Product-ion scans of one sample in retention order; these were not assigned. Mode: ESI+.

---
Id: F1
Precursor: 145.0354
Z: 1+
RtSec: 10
mz_values: [122.0194, 121.9663, 84.9599, 97.0077, 62.9295, 103.9555, 102.9704, 120.9811]
intensity_values: [100, 49, 12, 8, 8, 4, 4, 2]

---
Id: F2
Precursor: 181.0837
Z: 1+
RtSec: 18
mz_values: [159.0134, 123.0418, 158.0175, 130.9820, 116.9664, 181.0849, 176.9806, 144.9977, 70.9421, 157.0179, 115.9705, 105.9634, 98.8873, 86.8849]
intensity_values: [100, 25, 15, 15, 13, 9, 6, 6, 4, 4, 3, 3, 2, 2]

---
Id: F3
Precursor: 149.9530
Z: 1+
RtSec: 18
mz_values: [105.9631, 90.9033, 122.0194, 128.0195, 125.9610, 131.9299, 108.9138, 99.0034, 130.9667, 100.0244, 107.9504, 132.0811, 123.0438, 130.0649, 82.9474, 146.0303, 123.9460, 106.9661, 131.9750, 136.0357]
intensity_values: [100, 33, 25, 14, 11, 8, 8, 7, 5, 4, 4, 3, 3, 3, 3, 3, 3, 3, 2, 2]

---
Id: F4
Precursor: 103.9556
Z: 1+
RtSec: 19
mz_values: [97.0077, 84.9599, 62.9295, 78.9973, 58.0657, 56.9652, 71.9521, 99.0033, 72.9373, 90.9478]
intensity_values: [100, 24, 18, 10, 8, 6, 6, 6, 6, 5]

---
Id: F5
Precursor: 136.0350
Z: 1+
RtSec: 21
mz_values: [122.0193, 113.0189, 136.0351, 91.0543, 99.0031, 97.0076, 117.9596, 76.9331, 94.9435, 56.9653, 111.0232]
intensity_values: [100, 38, 32, 18, 14, 10, 7, 5, 3, 2, 2]

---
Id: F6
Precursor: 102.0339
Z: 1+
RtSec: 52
mz_values: [97.0077, 84.9598, 78.9973, 56.9653, 84.0445, 71.9522, 74.0603, 58.0656, 60.0449, 56.0500, 72.9375]
intensity_values: [100, 30, 15, 9, 7, 5, 5, 5, 4, 4, 3]

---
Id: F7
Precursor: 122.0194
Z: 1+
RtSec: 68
mz_values: [122.0193, 97.0077, 62.9295, 116.9662, 79.0180, 99.0034, 88.0232, 78.9973, 72.9374, 90.9478, 104.0087, 56.9653, 79.0544, 95.0491, 80.9928, 120.0237, 84.9599, 80.9451, 80.9305]
intensity_values: [100, 23, 11, 5, 4, 4, 3, 3, 2, 2, 2, 1, 1, 1, 1, 1, 1, 1, 1]

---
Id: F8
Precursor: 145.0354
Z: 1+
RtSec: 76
mz_values: [122.0194, 121.9663, 84.9599, 62.9295, 97.0078, 103.9555, 102.9703]
intensity_values: [100, 54, 11, 9, 8, 4, 3]

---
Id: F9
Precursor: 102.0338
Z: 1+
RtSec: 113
mz_values: [97.0077, 84.9598, 78.9973, 56.9653, 71.9522, 84.0445, 58.0656, 61.0288, 74.0603, 60.0449, 56.0499, 72.9375, 79.0179]
intensity_values: [100, 32, 12, 11, 11, 6, 4, 4, 4, 4, 3, 3, 3]

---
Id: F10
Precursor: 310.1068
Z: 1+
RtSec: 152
mz_values: [310.1072, 238.0865, 282.0762, 239.0907, 271.8313]
intensity_values: [100, 48, 23, 2, 2]

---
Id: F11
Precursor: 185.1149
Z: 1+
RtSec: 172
mz_values: [185.1149, 84.9599, 102.9703, 162.0074, 120.9805, 143.9972, 155.1275, 107.0606, 131.9740, 125.8819, 146.8306, 73.9463, 56.9656, 138.9976, 158.1824, 86.0779]
intensity_values: [100, 74, 27, 19, 9, 8, 5, 5, 5, 5, 5, 5, 5, 5, 4, 4]

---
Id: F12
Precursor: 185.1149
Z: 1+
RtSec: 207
mz_values: [84.9599, 102.9707, 162.0077, 185.1152, 120.9813, 163.1152, 134.0130, 95.0162, 143.9964, 116.9966, 131.9745]
intensity_values: [100, 37, 30, 27, 22, 21, 9, 9, 8, 5, 5]

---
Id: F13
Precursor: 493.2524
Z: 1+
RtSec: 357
mz_values: [493.2526, 407.2159, 113.0595, 321.1785, 72.0096, 56.0850]
intensity_values: [100, 53, 46, 13, 5, 5]

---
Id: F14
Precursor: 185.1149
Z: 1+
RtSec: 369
mz_values: [84.9598, 162.0073, 102.9702, 185.1146, 120.9650, 120.9811, 134.0121, 143.9972, 121.9660, 116.9713, 152.9534, 114.9564, 116.0023, 180.0172, 132.9664, 154.1335, 117.9598, 162.9215, 57.0671]
intensity_values: [100, 39, 32, 29, 16, 16, 14, 9, 7, 6, 4, 4, 4, 4, 3, 3, 3, 3, 3]

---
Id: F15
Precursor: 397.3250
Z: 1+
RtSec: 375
mz_values: [379.3139, 397.3245, 380.3159, 99.9414, 76.9536]
intensity_values: [100, 32, 11, 6, 5]

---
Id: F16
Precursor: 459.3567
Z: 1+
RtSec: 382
mz_values: [459.3563, 95.4903, 78.5841, 51.6809, 51.3410]
intensity_values: [100, 2, 2, 2, 2]

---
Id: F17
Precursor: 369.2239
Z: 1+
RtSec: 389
mz_values: [369.2250, 127.0470, 181.2030]
intensity_values: [100, 8, 6]

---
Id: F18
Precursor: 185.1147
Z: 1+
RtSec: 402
mz_values: [84.9598, 185.1150, 102.9701, 162.0070, 120.9648, 120.9809, 121.9665, 134.0129, 143.9965, 116.9717, 116.0014, 132.9662, 115.9635, 84.8984, 70.8867, 69.0704, 102.8908, 83.0225, 70.9053]
intensity_values: [100, 48, 33, 33, 24, 23, 9, 8, 8, 7, 6, 5, 5, 5, 4, 4, 4, 4, 4]

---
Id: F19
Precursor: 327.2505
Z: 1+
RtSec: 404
mz_values: [327.2496, 95.0158, 134.8968, 88.9026]
intensity_values: [100, 32, 6, 6]

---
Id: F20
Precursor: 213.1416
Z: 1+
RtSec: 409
mz_values: [149.9406, 148.9692, 131.9300, 213.1418, 148.9437, 167.9514, 172.9567, 130.9581, 90.9035, 121.9572, 195.1309, 88.0758, 129.0481, 141.0000, 145.0430, 166.9548]
intensity_values: [100, 30, 28, 23, 9, 8, 8, 7, 6, 4, 3, 3, 3, 3, 2, 2]

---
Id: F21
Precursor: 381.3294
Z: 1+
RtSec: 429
mz_values: [381.3314, 129.0481, 145.0431, 322.1754, 289.1674, 91.9923]
intensity_values: [100, 14, 12, 7, 6, 6]

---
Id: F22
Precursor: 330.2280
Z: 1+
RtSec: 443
mz_values: [171.0141, 239.1130, 155.0191, 307.2121, 223.1183, 153.0036, 221.1026, 172.0139, 308.2135]
intensity_values: [100, 36, 20, 18, 11, 9, 5, 5, 2]

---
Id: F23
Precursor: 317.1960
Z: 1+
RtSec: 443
mz_values: [185.0298, 317.1971, 171.0139, 271.8572, 257.2261, 169.0343, 155.0705, 155.0185, 167.0195, 89.8774]
intensity_values: [100, 75, 34, 25, 23, 11, 10, 9, 7, 6]

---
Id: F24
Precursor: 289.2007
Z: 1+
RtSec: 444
mz_values: [171.0141, 155.0192, 239.1132, 153.0031, 90.9768, 172.0135, 223.1190, 267.0581]
intensity_values: [100, 19, 18, 11, 6, 3, 2, 2]

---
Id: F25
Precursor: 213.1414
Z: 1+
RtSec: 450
mz_values: [149.9405, 131.9299, 148.9689, 213.1423, 148.9436, 145.0426, 167.9511, 172.9565, 90.9032, 130.9582, 130.9327, 129.0480, 121.9576, 88.0758]
intensity_values: [100, 27, 26, 20, 12, 9, 8, 8, 7, 5, 3, 3, 3, 2]

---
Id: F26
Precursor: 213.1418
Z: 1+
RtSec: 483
mz_values: [149.9405, 213.1420, 131.9300, 148.9688, 148.9436, 167.9512, 172.9573, 90.9032, 129.0480, 145.0429, 130.9583, 121.9571, 195.1314, 88.0758, 130.9329]
intensity_values: [100, 23, 22, 13, 10, 9, 8, 6, 6, 6, 4, 4, 4, 2, 2]

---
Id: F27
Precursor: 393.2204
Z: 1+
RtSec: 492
mz_values: [329.1779, 347.1889, 309.1503, 307.1348, 327.1614, 311.1659, 330.1788, 328.1762, 369.3528, 68.9649]
intensity_values: [100, 65, 32, 24, 21, 12, 7, 6, 5, 5]

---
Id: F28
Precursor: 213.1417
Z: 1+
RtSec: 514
mz_values: [149.9404, 213.1420, 131.9299, 145.0428, 129.0480, 148.9435, 195.1315, 167.9508, 172.9566, 90.9034, 88.0756, 148.9690, 97.1011, 197.1103, 139.9673, 170.1904]
intensity_values: [100, 49, 28, 13, 10, 10, 8, 7, 6, 6, 4, 3, 3, 3, 3, 2]

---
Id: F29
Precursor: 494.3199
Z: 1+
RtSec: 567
mz_values: [365.1673, 253.0424, 57.0704, 309.1046, 421.2303, 365.0204, 95.9892]
intensity_values: [100, 70, 35, 31, 29, 7, 6]

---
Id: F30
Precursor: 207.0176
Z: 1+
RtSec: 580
mz_values: [115.9642, 133.9748, 184.0017, 165.9913, 116.9728, 156.9908]
intensity_values: [100, 49, 19, 7, 5, 4]

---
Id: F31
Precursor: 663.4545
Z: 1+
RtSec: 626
mz_values: [495.2660, 439.2043, 383.1419, 551.3287, 607.3848, 327.0787, 496.2719, 647.7507, 608.8743, 414.5060, 57.0706]
intensity_values: [100, 48, 36, 29, 19, 12, 9, 7, 6, 6, 5]

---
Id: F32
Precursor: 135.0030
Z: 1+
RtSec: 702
mz_values: [64.9277, 123.9643, 114.9403]
intensity_values: [100, 68, 5]

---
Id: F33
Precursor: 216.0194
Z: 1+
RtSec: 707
mz_values: [193.0035, 148.9773, 162.9929, 216.0197, 160.9772, 80.9481, 194.0064, 164.9910, 174.9921]
intensity_values: [100, 12, 11, 8, 6, 4, 3, 3, 2]

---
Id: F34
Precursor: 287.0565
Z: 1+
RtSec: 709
mz_values: [193.0035, 287.0562, 243.0304, 148.9773, 162.9929, 264.1025, 255.0305, 174.9933, 160.9771, 219.0193, 237.9097, 205.0032, 204.0199, 140.9911, 227.0354, 138.9929, 205.0215, 230.0357]
intensity_values: [100, 90, 21, 10, 9, 7, 7, 6, 6, 5, 5, 5, 5, 4, 2, 2, 2, 2]

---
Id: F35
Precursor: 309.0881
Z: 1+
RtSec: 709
mz_values: [268.0619, 228.0193, 227.0356, 229.0145, 309.0877, 90.9769, 121.9660, 269.0659, 138.9928, 245.0464, 210.0090, 251.0350, 204.0193, 186.9931]
intensity_values: [100, 14, 13, 11, 10, 7, 5, 5, 4, 4, 3, 3, 3, 2]

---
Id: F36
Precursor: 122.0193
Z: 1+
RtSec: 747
mz_values: [122.0193, 97.0077, 72.9375, 62.9295, 90.9478, 99.0033, 116.9662, 108.9582, 78.9972, 104.0087, 113.9637, 80.9307, 55.9349, 120.0239, 79.0180, 95.0492]
intensity_values: [100, 24, 9, 7, 7, 4, 4, 2, 2, 2, 1, 1, 1, 1, 1, 1]

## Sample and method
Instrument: Q Exactive
Preparation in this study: Bile acid standards analysed by reverse-phase C18 UHPLC on a Thermo Q Exactive in positive electrospray mode with MS/MS; sulfadimethoxine internal standard.
Sample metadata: run type: standard; material: bile acid standard mix; method: C18 reverse phase, positive ESI, Q Exactive
Title: ONR Primary Bile acids
